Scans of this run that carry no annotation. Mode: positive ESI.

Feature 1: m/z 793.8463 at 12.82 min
124.0934 10
136.0300 7
166.1039 9
167.1097 9
171.0980 8
184.0770 11
208.1279 9
216.9192 8
242.2140 7
284.1604 7
286.1807 51
288.1049 9
288.1967 65
289.2033 24
290.1691 9
309.2096 9
455.5096 8
482.5280 12
491.1947 7
504.7409 8
507.1418 10
508.5467 100
508.6079 8
509.5518 58
510.1724 8
510.5540 9
512.5834 9
513.5767 9
522.5975 32
523.5978 22
524.6050 17
606.5742 8
670.5349 7
671.6344 8
733.5242 9
791.5930 12

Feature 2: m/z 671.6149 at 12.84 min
96.0902 8
99.0728 8
109.0980 10
124.0888 14
126.0471 8
127.9893 9
148.0883 7
160.1076 8
162.1037 19
163.1163 10
164.1133 8
165.1097 7
166.0972 100
167.1020 7
177.1247 11
297.2793 9
313.2802 9
332.0739 8
355.1549 9
361.0265 9
365.2234 10
374.2395 9
390.3088 8
412.3829 12
419.3600 8
483.5230 8
588.2749 8
602.5490 8
617.5165 8
617.5247 11
624.6362 9
656.6875 8
660.5491 11
667.5897 11
668.5737 8
671.6224 20

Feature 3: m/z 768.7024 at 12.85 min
105.0666 5
161.9818 5
164.0092 7
184.0701 13
194.9954 5
198.8587 5
260.1636 100
261.1669 21
263.1611 8
347.1800 4
482.5247 5
508.5433 13
509.5461 13
510.5416 5
557.3784 4
627.5315 6
766.5624 5

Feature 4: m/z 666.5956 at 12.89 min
133.8777 15
144.0812 15
158.9654 13
160.0863 22
161.1331 15
162.0528 12
167.9894 14
219.0231 14
221.1728 16
251.1546 14
265.2712 15
281.0952 15
282.2762 17
286.3083 12
291.2362 18
311.2911 26
311.3310 14
312.2957 17
313.2981 13
320.1182 20
327.2634 15
334.1894 13
335.8739 14
342.3123 17
362.2705 14
376.2459 14
482.5187 18
510.5639 16
511.5577 30
522.5952 13
523.5974 14
530.5203 22
550.5950 13
630.6024 15
664.7455 18
666.5968 100

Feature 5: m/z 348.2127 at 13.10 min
99.1318 5
109.1018 5
124.0861 4
125.1245 6
147.0905 5
148.0540 6
148.0871 53
149.0891 13
153.0586 7
158.9498 5
163.0735 5
165.1170 10
165.8597 8
188.1201 4
189.1056 6
189.1630 4
190.0909 8
200.0708 4
202.1370 7
206.1379 16
207.1382 5
226.1243 5
230.1387 100
231.1411 15
231.1767 5
240.1044 6
244.1593 4
248.1553 10
251.1221 9
266.1417 4
277.1390 5
288.1971 5
346.2166 4

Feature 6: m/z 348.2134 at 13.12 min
94.0666 6
124.0840 5
124.1039 8
125.0001 7
128.1173 4
148.0866 45
149.0900 5
151.1173 5
165.1127 10
166.0981 5
169.1347 7
187.0884 5
189.1167 7
191.0789 5
191.1037 7
206.1405 12
207.1215 4
208.1232 5
213.1059 4
230.1385 100
230.1817 7
231.1441 18
248.1475 14
264.2774 5
268.0815 5
287.1150 6
289.0887 5
310.1317 5
346.1672 6

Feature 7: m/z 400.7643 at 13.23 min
115.0782 6
123.1184 6
163.1196 7
184.0732 100
185.0723 10
195.0745 6
199.0380 6
211.0481 10
223.0418 6
224.0639 8
224.9785 6
233.0932 8
238.9637 6
239.0897 7
239.1389 7
250.9936 9
252.1318 6
264.2690 6
268.0298 6
274.0097 8
279.2084 6
293.1475 11
293.6901 7
294.1470 17
300.1574 9
316.1752 6
328.9804 6
338.8782 6
339.2182 6
362.2624 6
363.2619 7
372.2497 7
377.2099 6
379.2484 10
389.7954 6
390.2211 9

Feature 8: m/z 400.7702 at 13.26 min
93.9859 11
95.0877 10
125.0009 31
163.0140 12
184.0721 100
222.2323 9
223.0818 9
240.2315 12
253.9184 11
255.9985 16
264.2671 11
274.0776 13
279.1356 10
286.1420 11
293.1524 10
295.1536 9
295.2048 11
296.1584 11
300.1501 9
302.1536 19
313.2078 15
321.2075 13
331.2118 20
337.7232 9
339.2241 72
340.2219 14
347.0764 11
357.2306 23
358.2332 11
358.2898 13
362.2537 12
369.7523 16
371.2619 19
371.7674 28
385.2829 9
388.7554 15

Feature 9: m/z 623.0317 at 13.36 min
104.1114 26
138.0590 14
155.1122 13
225.9640 13
250.9470 14
289.9455 17
292.9249 13
319.9478 16
331.2203 17
331.9539 14
338.8461 13
340.7001 15
351.9861 14
353.9691 17
361.4125 18
388.0783 17
399.9145 13
407.8399 16
454.8563 18
455.8106 13
455.9919 12
457.4757 16
457.9818 15
477.9917 22
479.0215 13
528.9012 14
539.9341 15
540.0086 60
540.0883 18
541.0108 23
546.1456 16
558.0293 18
563.5533 14
583.8008 13
603.2090 16
623.0316 100

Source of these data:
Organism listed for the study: Pseudomonas aeruginosa group
Acquired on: maXis
This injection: material: sputum culture in artificial CF medium; setting: pH 7; health: cystic fibrosis
Title: WinCF pH Experiments
Tags: cystic fibrosis
